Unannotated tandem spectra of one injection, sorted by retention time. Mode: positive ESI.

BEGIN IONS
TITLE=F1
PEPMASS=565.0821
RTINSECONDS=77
116.9681 4
195.0358 26
268.9471 6
310.9968 5
329.0036 12
353.0493 3
371.0549 100
505.3228 3
END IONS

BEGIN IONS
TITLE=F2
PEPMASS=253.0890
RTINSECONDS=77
59.0628 41
88.9366 3
114.9526 3
116.9682 75
134.9792 7
152.9888 3
195.0358 100
253.0920 8
END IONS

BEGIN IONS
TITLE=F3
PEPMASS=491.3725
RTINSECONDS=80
95.0834 5
117.0925 3
119.0960 2
195.0427 18
268.1995 3
297.1933 6
323.1075 10
347.3056 16
391.2853 12
431.1726 10
455.3619 8
473.3563 30
473.3885 25
491.3782 100
END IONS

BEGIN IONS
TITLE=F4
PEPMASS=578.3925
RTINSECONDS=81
104.1078 4
184.0720 17
451.1633 5
502.3253 7
520.3402 100
561.2663 3
578.3922 12
END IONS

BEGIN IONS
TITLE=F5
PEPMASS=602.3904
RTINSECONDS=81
104.1070 4
184.0729 13
526.3276 7
544.3363 100
602.3864 13
END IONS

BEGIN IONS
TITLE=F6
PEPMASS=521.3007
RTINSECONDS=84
86.0971 5
104.1077 23
105.1106 6
124.9997 7
184.0733 100
185.0760 28
258.1097 2
338.2766 4
444.2597 3
503.3311 48
519.6769 5
END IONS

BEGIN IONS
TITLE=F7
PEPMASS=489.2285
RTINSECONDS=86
59.0625 30
116.9691 2
195.0360 22
209.1134 4
237.0817 11
291.1726 1
295.1220 2
303.2285 3
321.2388 2
392.3430 11
418.3705 11
418.3932 4
425.3460 2
431.1121 4
431.1580 2
436.3933 3
454.3581 5
454.4057 5
471.3200 4
472.3236 4
472.3669 4
489.2296 100
END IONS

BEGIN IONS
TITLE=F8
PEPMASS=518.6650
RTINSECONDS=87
86.0978 3
146.9816 27
257.2478 2
313.2734 41
459.2455 100
END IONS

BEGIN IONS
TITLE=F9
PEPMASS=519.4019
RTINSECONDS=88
86.0976 3
146.9821 28
147.9841 2
184.0733 3
258.2492 3
313.2733 16
314.2766 40
399.1862 6
403.3347 4
403.3676 5
405.3074 2
459.2448 17
459.2741 2
460.2520 100
465.3662 7
483.2780 2
483.3963 3
496.3436 2
501.3926 29
519.4045 26
END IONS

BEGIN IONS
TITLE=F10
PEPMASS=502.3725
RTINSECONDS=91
71.0872 1
89.0598 3
121.0637 3
133.0849 5
165.0900 4
177.1133 1
209.1156 2
247.2070 4
271.1497 2
291.2321 8
313.2686 1
359.2043 20
361.2760 8
443.2800 1
467.3627 2
484.2804 7
485.3452 56
502.3683 100
END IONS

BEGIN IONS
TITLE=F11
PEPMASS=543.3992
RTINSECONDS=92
59.0641 2
86.0970 1
104.1056 2
161.9970 1
217.0128 1
217.0303 1
314.9888 3
323.1892 1
338.2838 1
349.2660 1
439.1683 1
481.1268 2
483.1728 10
483.2197 1
483.2490 3
483.2778 3
484.2500 26
487.1496 1
525.3226 1
525.3766 2
525.4479 2
543.4014 100
END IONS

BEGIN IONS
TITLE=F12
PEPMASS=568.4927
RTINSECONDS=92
100.1119 16
104.1061 11
146.9803 5
184.0715 6
363.2908 5
465.2313 2
469.3796 5
508.3250 9
509.2634 100
509.3128 3
550.3218 2
568.4906 33
END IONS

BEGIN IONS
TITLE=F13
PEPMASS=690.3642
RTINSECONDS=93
184.0734 27
217.0193 2
412.0508 3
478.3304 4
496.3385 100
690.3691 19
END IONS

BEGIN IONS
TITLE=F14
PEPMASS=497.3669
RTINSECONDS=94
86.0970 4
104.1073 10
105.1110 3
124.9999 7
184.0734 100
185.0761 30
314.2791 3
479.3328 26
495.7503 3
END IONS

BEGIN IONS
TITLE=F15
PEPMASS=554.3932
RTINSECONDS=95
104.1071 3
184.0730 20
478.3271 7
496.3386 100
554.3898 12
END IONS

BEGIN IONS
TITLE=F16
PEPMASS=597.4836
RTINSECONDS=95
59.0624 16
104.1075 6
162.9421 3
184.0761 5
459.2435 2
479.2612 7
480.3401 4
481.2574 3
483.2394 2
496.3431 4
497.3469 20
498.3480 41
513.1879 3
518.3135 4
518.3329 3
534.2887 5
535.2879 38
535.3385 3
537.3069 3
561.4897 2
579.5052 2
597.4816 100
END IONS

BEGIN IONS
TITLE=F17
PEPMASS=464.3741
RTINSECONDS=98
107.0845 7
133.0997 8
135.0815 8
153.0946 6
163.1533 19
187.1466 23
205.1624 28
223.1677 100
231.2089 7
241.1888 4
331.2697 5
387.3209 6
393.3135 8
401.3434 20
401.3588 8
411.3233 34
411.3516 9
429.3341 36
447.1104 6
447.1727 17
447.3444 73
464.3690 51
END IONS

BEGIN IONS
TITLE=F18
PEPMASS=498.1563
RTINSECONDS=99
86.0978 5
104.1080 27
105.1115 9
106.1126 3
125.0007 7
184.0741 100
185.0771 47
186.0783 35
315.2833 5
478.3291 3
479.3289 6
480.3343 54
END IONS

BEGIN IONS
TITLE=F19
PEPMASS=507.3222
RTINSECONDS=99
86.0984 2
104.1085 8
146.9829 2
184.0729 17
195.0417 5
313.2726 7
415.2285 2
419.2760 2
427.3483 3
459.2462 42
462.2623 2
462.3073 4
478.3303 19
496.3405 100
507.3283 67
END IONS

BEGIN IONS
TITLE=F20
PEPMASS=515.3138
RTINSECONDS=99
86.0980 1
104.1081 11
124.9981 1
162.9469 3
240.1039 2
260.9156 1
290.9287 1
295.1958 2
296.0630 1
313.2760 3
316.9602 1
346.0163 2
419.1887 2
419.2369 2
431.1902 5
475.2232 2
476.8157 1
478.2482 2
478.2733 1
478.3295 13
485.7767 8
515.3148 100
END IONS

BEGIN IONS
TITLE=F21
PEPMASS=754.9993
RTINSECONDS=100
104.1085 5
184.0700 7
459.2320 10
459.2542 35
460.2367 3
478.3254 6
478.3508 3
496.3371 82
518.3231 100
754.9977 34
END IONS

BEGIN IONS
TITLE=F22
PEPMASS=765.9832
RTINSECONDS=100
104.1080 5
459.2499 31
496.3342 2
518.3255 100
519.3304 2
765.9764 14
END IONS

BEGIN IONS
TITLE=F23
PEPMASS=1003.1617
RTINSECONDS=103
104.1079 1
184.0737 1
459.2436 1
478.3259 1
496.3388 11
497.3412 3
510.3576 1
518.3211 8
519.3209 2
534.2926 2
535.3008 1
755.4893 1
910.5390 1
991.6670 18
992.6766 17
999.9439 1
1003.1570 100
END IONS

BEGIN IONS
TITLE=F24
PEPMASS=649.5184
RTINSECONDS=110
59.0635 9
184.0744 3
195.0336 5
299.1417 4
344.1935 3
487.3200 1
545.2372 1
545.3264 4
550.3564 2
560.3130 1
586.3946 4
586.4180 1
589.2489 2
589.2809 6
589.4134 2
591.4568 3
613.4048 2
631.4829 1
632.4474 6
632.4869 1
647.4211 2
649.5134 100
END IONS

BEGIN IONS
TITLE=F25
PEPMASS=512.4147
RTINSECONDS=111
124.9979 5
133.0884 6
145.0968 3
184.0735 54
185.0776 24
186.0775 17
317.2433 4
317.2655 4
319.2766 3
327.2029 18
329.2847 3
333.2843 6
365.2540 7
423.3664 4
431.3722 4
441.3744 24
459.3755 11
459.3924 15
477.3913 56
494.3605 10
495.3990 100
512.4095 53
END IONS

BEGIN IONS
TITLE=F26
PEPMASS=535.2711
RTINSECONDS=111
59.0614 18
104.1102 1
124.9950 1
161.1280 1
184.0758 9
195.0295 1
195.0427 1
221.1607 4
228.9968 5
232.9767 4
233.0025 3
255.1579 12
311.2242 2
414.9457 1
475.3146 1
476.2673 2
477.1872 3
499.3936 9
500.3781 1
517.4010 8
518.3773 12
535.2730 100
END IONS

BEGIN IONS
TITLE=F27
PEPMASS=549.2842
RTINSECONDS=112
58.8924 1
59.0627 12
104.1038 1
172.1126 1
184.0695 8
185.0722 1
185.0840 1
195.0376 3
435.1732 2
445.0417 2
489.2194 1
489.2930 3
490.2650 1
491.2318 2
491.3882 1
531.4290 1
532.3876 1
549.2863 100
END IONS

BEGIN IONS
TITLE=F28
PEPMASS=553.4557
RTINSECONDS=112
59.0623 21
195.0423 4
296.2327 7
359.2625 2
482.3651 2
493.1606 5
493.3277 10
497.1002 7
518.4160 7
536.3956 19
553.4521 100
END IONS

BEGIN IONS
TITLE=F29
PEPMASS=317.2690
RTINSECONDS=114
58.0670 18
59.0639 9
81.0730 12
86.0999 38
98.9758 15
105.0666 12
155.1465 18
196.9156 38
196.9438 14
244.0711 21
256.9629 100
256.9875 12
263.2466 11
264.2424 8
272.1023 9
274.9754 9
281.2454 27
282.2218 9
282.2482 19
299.1594 17
300.2053 12
300.2724 15
END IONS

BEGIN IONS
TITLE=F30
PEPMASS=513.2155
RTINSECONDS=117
148.8889 2
184.0736 5
185.0788 3
232.9816 9
250.9945 3
319.1923 6
432.3936 3
442.3776 3
457.1507 100
478.3929 6
495.3537 3
496.4016 7
513.2187 70
END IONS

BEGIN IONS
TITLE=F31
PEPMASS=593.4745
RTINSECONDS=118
195.0361 18
209.1588 12
279.2332 20
280.2310 15
291.2451 11
389.3385 8
399.3106 18
403.3652 9
433.3679 10
521.4299 11
533.3514 72
535.3443 9
535.3700 11
539.4349 18
557.4269 10
557.4393 11
557.4691 66
558.4581 88
575.4659 100
576.4419 13
576.4787 13
593.4725 91
END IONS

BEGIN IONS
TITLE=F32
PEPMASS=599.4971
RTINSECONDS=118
59.0620 16
319.1957 90
337.2040 8
599.4951 100
END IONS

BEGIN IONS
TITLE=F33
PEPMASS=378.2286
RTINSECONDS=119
201.0506 2
257.9737 8
279.0954 24
319.1936 100
337.2003 5
378.2315 24
END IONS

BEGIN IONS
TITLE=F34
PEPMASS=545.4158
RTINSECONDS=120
67.0556 1
104.1072 3
146.9844 2
184.0714 2
195.0326 2
261.1131 1
319.1958 1
340.2873 1
351.1966 3
355.2160 1
467.2704 1
477.1888 1
485.2527 4
485.2820 10
486.2678 25
489.2319 1
492.3492 2
511.3594 1
527.3877 1
527.4211 3
543.6568 2
545.4144 100
END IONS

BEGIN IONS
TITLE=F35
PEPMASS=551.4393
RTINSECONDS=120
59.0635 26
60.0665 3
184.0727 4
186.0802 3
195.0313 2
195.0444 3
296.2972 5
357.2271 4
357.3325 3
413.3168 6
431.0031 4
473.2584 3
491.2475 3
491.2960 3
491.3226 3
492.2437 14
493.2609 3
496.4695 3
533.3258 3
533.4570 3
534.2649 3
551.4341 100
END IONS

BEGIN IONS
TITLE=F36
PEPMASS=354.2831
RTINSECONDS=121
59.0517 32
100.1094 28
103.0746 100
119.0735 30
152.0116 11
163.1365 18
175.1332 40
233.9851 56
291.2141 16
336.3173 51
END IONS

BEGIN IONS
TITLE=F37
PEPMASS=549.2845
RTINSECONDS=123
59.0627 73
86.1015 9
104.1067 35
105.1101 17
116.9671 5
162.9473 4
184.0743 100
185.0805 30
195.0365 39
196.0362 6
259.1158 5
355.2920 8
435.1675 24
489.2400 7
490.2401 49
490.2744 9
493.2860 34
531.3548 34
531.3790 31
547.5503 17
END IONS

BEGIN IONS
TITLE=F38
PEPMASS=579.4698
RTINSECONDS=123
59.0631 47
59.0751 8
184.0728 6
195.0396 16
217.0163 7
253.0919 6
263.1302 17
281.1355 13
299.1590 15
355.2140 15
373.2600 6
401.3419 9
417.3759 10
419.3492 18
419.3687 10
435.1735 7
436.1725 19
465.1721 14
544.4010 7
561.3740 12
561.4852 100
562.4370 11
END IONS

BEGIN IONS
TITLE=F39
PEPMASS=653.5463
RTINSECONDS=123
59.0629 14
195.0327 1
217.0160 1
259.1730 1
377.3153 2
459.3617 1
492.2946 1
493.2799 2
533.3423 4
533.3684 3
549.2982 7
579.4105 1
635.4334 1
635.4722 2
635.4910 1
653.5475 100
END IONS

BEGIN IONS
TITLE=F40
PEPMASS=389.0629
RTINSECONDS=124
116.9679 30
134.9784 4
195.0360 100
371.0548 22
389.0640 7
END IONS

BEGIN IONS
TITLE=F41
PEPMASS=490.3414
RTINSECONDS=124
59.0630 17
100.1148 7
104.0679 2
195.0349 19
199.1010 3
232.9854 4
237.1518 5
244.9953 7
296.1406 4
313.2743 7
322.0327 6
327.2788 6
370.2028 7
377.1021 7
378.1017 22
434.1349 5
434.1594 100
455.3475 45
473.1880 3
473.3522 5
END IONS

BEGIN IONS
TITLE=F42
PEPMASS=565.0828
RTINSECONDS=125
116.9695 3
195.0358 27
268.9533 3
310.9954 3
329.0063 11
353.0445 2
371.0532 100
547.4216 3
565.0817 10
END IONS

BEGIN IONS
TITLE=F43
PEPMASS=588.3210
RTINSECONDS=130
83.0865 1
100.1128 17
244.9984 1
321.0296 1
377.0910 5
433.1524 35
489.2155 1
532.2651 1
588.3198 100
END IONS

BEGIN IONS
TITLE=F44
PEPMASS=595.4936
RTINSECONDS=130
184.0743 7
279.2273 7
375.3611 6
401.1886 14
405.3671 13
429.3754 7
435.3499 12
463.3800 5
475.3000 7
513.2141 5
523.4497 8
524.4487 6
535.1896 7
535.3112 19
535.3668 5
541.4547 7
542.4541 5
559.4692 59
560.4758 40
577.4811 100
578.4809 8
595.4880 65
END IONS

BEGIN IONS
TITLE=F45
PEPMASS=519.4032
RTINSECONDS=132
104.1078 24
165.0904 9
405.3511 27
459.1763 43
460.2554 100
461.1957 43
501.3755 75
501.3850 45
END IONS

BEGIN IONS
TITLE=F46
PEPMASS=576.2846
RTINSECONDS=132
88.0766 14
244.9914 3
321.0264 3
321.0464 1
377.0867 6
433.1527 36
489.2056 3
558.4656 2
576.2821 100
END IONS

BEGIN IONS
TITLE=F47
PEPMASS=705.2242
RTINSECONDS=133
184.0754 2
217.0175 39
455.1390 21
511.1982 74
645.3036 2
649.1818 2
705.2261 100
END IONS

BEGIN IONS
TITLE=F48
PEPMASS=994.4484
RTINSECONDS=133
321.0293 2
377.0891 21
433.1532 42
489.2153 100
506.2417 31
865.2923 12
921.3519 6
977.4193 11
994.4565 32
END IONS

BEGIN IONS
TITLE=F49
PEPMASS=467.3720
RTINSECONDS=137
95.0848 10
101.0268 10
116.9697 13
123.1148 9
133.0983 10
169.1214 11
185.1098 8
195.0401 9
223.1308 9
245.2260 19
263.2355 13
280.2472 7
335.1804 8
390.3360 12
404.3617 25
407.2004 31
414.3404 100
416.0423 8
431.3477 49
432.3608 70
449.3606 65
450.3653 59
END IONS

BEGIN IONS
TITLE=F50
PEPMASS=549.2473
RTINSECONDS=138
232.9809 34
250.9969 5
293.0019 11
321.0364 2
387.1116 3
429.1353 2
445.3268 3
447.1577 6
489.2183 100
489.2878 2
489.3242 6
490.2769 4
507.2096 3
507.2305 3
513.4451 2
END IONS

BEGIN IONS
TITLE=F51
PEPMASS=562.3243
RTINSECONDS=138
83.0837 1
86.0956 1
86.1028 1
162.9543 5
217.0157 2
306.0108 3
341.2929 1
341.3151 1
385.2312 1
441.2089 3
441.9948 2
446.4209 3
503.2481 20
503.2870 3
509.3949 3
527.3824 1
527.4148 7
545.2958 3
545.3348 3
545.4743 1
562.3237 100
END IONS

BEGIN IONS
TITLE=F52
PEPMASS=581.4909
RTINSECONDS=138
59.0608 14
59.0677 3
161.0564 13
179.0695 12
184.0766 5
195.0430 2
280.2354 3
291.1894 11
295.1015 3
302.2086 3
325.2058 5
387.2088 7
449.3644 5
461.2004 4
477.2006 4
521.3003 15
521.3728 6
523.3517 2
523.3781 18
563.4977 6
564.4496 2
581.4850 100
END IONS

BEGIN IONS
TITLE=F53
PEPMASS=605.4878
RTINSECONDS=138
59.0636 22
217.0184 94
219.1794 3
229.0231 11
411.0468 100
485.2688 8
485.2968 20
503.2926 4
545.2651 45
547.3490 13
547.3608 11
587.4207 22
587.4532 13
588.4456 13
END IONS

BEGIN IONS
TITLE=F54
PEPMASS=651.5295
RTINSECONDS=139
59.0629 14
125.0016 2
184.0743 54
185.0759 10
354.2414 3
371.2096 4
395.0620 2
395.0847 4
457.3181 3
457.3562 2
531.2528 4
591.2751 3
591.4116 7
593.4763 8
607.3857 6
613.4479 4
615.4219 2
615.4595 2
633.4028 2
633.4420 2
649.3470 6
651.5315 100
END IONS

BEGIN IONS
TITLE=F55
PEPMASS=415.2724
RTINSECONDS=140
295.1937 100
296.1973 3
303.0807 3
313.2052 17
355.2161 24
373.2281 3
END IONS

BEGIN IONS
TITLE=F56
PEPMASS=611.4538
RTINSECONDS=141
184.0770 5
278.2243 7
279.2344 9
280.2393 9
295.1955 100
313.2066 15
355.2136 7
355.2286 5
356.0720 6
392.3683 7
404.3471 4
404.3702 5
417.2127 4
491.2081 4
524.3721 14
540.4423 5
551.2618 10
551.4313 65
558.4620 15
569.4313 6
576.4669 62
594.4729 54
END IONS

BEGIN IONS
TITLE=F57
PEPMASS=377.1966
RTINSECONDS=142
98.9781 5
195.0345 16
196.9255 4
214.9481 3
256.9663 100
274.9742 16
295.2071 3
316.9455 5
317.0204 5
317.0347 4
317.1805 4
317.1918 4
317.2182 4
318.1841 4
377.1977 45
END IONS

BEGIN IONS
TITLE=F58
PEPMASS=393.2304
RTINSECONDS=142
149.0239 8
209.1318 4
217.0143 2
218.1266 3
275.1743 3
292.2028 5
302.1881 9
310.1631 3
358.2599 2
375.2417 3
376.2577 100
376.2944 4
END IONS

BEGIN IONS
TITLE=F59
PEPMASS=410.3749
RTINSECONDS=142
57.0744 5
59.0635 11
71.0877 4
113.1358 4
115.0711 10
149.0241 100
167.0359 13
169.0325 2
195.0428 3
261.1444 19
279.1601 5
279.1816 3
375.3237 4
393.2251 42
393.3258 16
393.3624 5
410.3775 24
END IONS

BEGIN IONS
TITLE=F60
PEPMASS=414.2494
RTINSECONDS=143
98.9808 5
158.0098 11
232.9836 16
233.9841 21
250.9980 12
252.0007 5
293.9887 3
294.0054 13
295.1909 100
296.1754 3
296.2131 23
313.1991 30
354.2117 4
354.2341 84
372.2432 6
373.1913 6
397.2965 23
397.3331 12
414.2466 9
END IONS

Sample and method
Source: Homo sapiens
Run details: clinical group: bipolar disorder (type I); material: fasted plasma; method: positive mode QTOF
Dataset: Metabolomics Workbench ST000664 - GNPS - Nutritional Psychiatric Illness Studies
